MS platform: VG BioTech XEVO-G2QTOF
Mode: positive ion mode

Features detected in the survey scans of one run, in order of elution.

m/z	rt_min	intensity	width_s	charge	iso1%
607.289	12.45	2.3e2	12	-	-
569.362	12.45	2.0e2	6	-	-
353.216	12.45	2.0e2	8	-	-
115.087	12.45	1.6e2	8	-	-
536.169	12.46	4.3e2	5	-	-
558.081	12.46	2.3e2	5	-	-
365.163	12.46	2.2e2	7	-	-
537.164	12.46	2.1e2	8	-	-
189.956	12.46	2.1e2	5	-	-
538.160	12.46	1.9e2	4	-	-
251.185	12.46	1.7e2	7	-	-
337.208	12.46	1.6e2	13	-	-
122.925	12.46	1.5e2	16	-	-
413.169	12.46	1.4e2	5	-	-
102.077	12.46	1.3e2	11	-	-
684.194	12.47	1.5e2	6	-	-
275.118	12.47	1.4e2	7	-	-
351.198	12.51	1.9e2	10	-	-
519.300	12.51	1.6e2	9	-	-
375.219	12.51	1.3e2	6	-	-
367.188	12.52	3.3e2	8	-	-
429.232	12.52	1.5e2	7	-	-
202.179	12.52	1.5e2	8	-	-
354.405	12.53	3.2e2	5	-	-
242.285	12.53	2.6e2	16	-	-
129.066	12.53	1.7e2	5	-	-
422.307	12.53	1.4e2	3	-	-
140.105	12.54	2.8e2	7	-	-
347.185	12.54	1.9e2	3	-	-
243.289	12.54	1.3e2	6	-	-
541.218	12.55	3.5e2	2	-	-
354.414	12.55	3.2e2	3	-	-
365.170	12.55	2.7e2	5	-	-
158.155	12.55	1.5e2	12	-	-
182.191	12.56	2.5e2	16	-	-
275.126	12.56	2.1e2	9	-	-
146.980	12.57	6.4e2	11	-	-
240.158	12.57	5.5e2	26	-	-
135.077	12.57	4.1e2	5	-	-
351.193	12.57	3.8e2	7	-	-
236.965	12.57	3.4e2	9	-	-
200.166	12.57	2.8e2	9	-	-
235.185	12.57	1.7e2	6	-	-
321.124	12.57	1.4e2	6	-	-
130.159	12.59	6.5e2	8	-	-
226.177	12.59	4.3e2	11	-	-
353.208	12.59	2.2e2	6	-	-
428.999	12.59	1.6e2	5	-	-
198.148	12.59	1.4e2	13	-	-
124.086	12.60	3.8e2	18	-	-
202.182	12.60	2.3e2	16	-	-
527.229	12.60	1.7e2	6	-	-
277.991	12.60	1.4e2	7	-	-
182.186	12.60	3.0e2	6	-	-
331.149	12.60	2.0e2	5	-	-
351.177	12.60	1.6e2	6	-	-
225.166	12.61	5.8e2	10	-	-
236.144	12.61	3.4e2	8	-	-
251.180	12.61	2.9e2	6	-	-
254.159	12.61	2.7e2	6	-	-
277.104	12.61	2.3e2	4	-	-
375.216	12.61	1.6e2	6	-	-
393.142	12.61	1.3e2	6	-	-
363.154	12.65	2.7e2	8	1	33
254.149	12.66	2.9e2	9	-	-
279.093	12.66	1.8e2	6	-	-
184.132	12.67	6.4e2	10	-	-
349.175	12.68	3.2e2	10	-	-
367.186	12.68	2.5e2	5	-	-
102.092	12.68	1.8e2	7	-	-
233.075	12.69	2.1e2	10	-	-
111.090	12.69	1.6e2	11	-	-
527.239	12.69	1.5e2	8	-	-
171.149	12.70	4.0e2	24	-	-
200.130	12.70	3.4e2	8	-	-
202.178	12.70	2.4e2	8	-	-
231.099	12.70	2.2e2	10	-	-
607.298	12.70	2.0e2	4	-	-
236.961	12.71	4.4e2	5	-	-
158.117	12.71	4.2e2	8	-	-
124.087	12.71	3.5e2	8	-	-
275.129	12.71	1.9e2	5	-	-
191.962	12.71	1.5e2	8	-	-
86.080	12.71	1.4e2	8	-	-
70.064	12.73	2.5e2	3	-	-
526.217	12.73	2.1e2	4	-	-
607.280	12.73	1.6e2	11	-	-
234.965	12.74	4.6e2	5	-	-
365.175	12.74	2.2e2	6	-	-
187.126	12.74	1.9e2	13	-	-
121.065	12.78	2.9e2	5	-	-
608.300	12.78	2.4e2	5	-	-
181.986	12.80	6.9e2	7	-	-
174.956	12.80	5.7e2	3	-	-
94.547	12.80	2.4e2	3	-	-
608.284	12.80	2.2e2	5	-	-
449.271	12.80	1.4e2	6	-	-
114.016	12.82	4.4e2	3	-	-
99.512	12.82	4.3e2	5	-	-
132.530	12.82	3.2e2	3	-	-
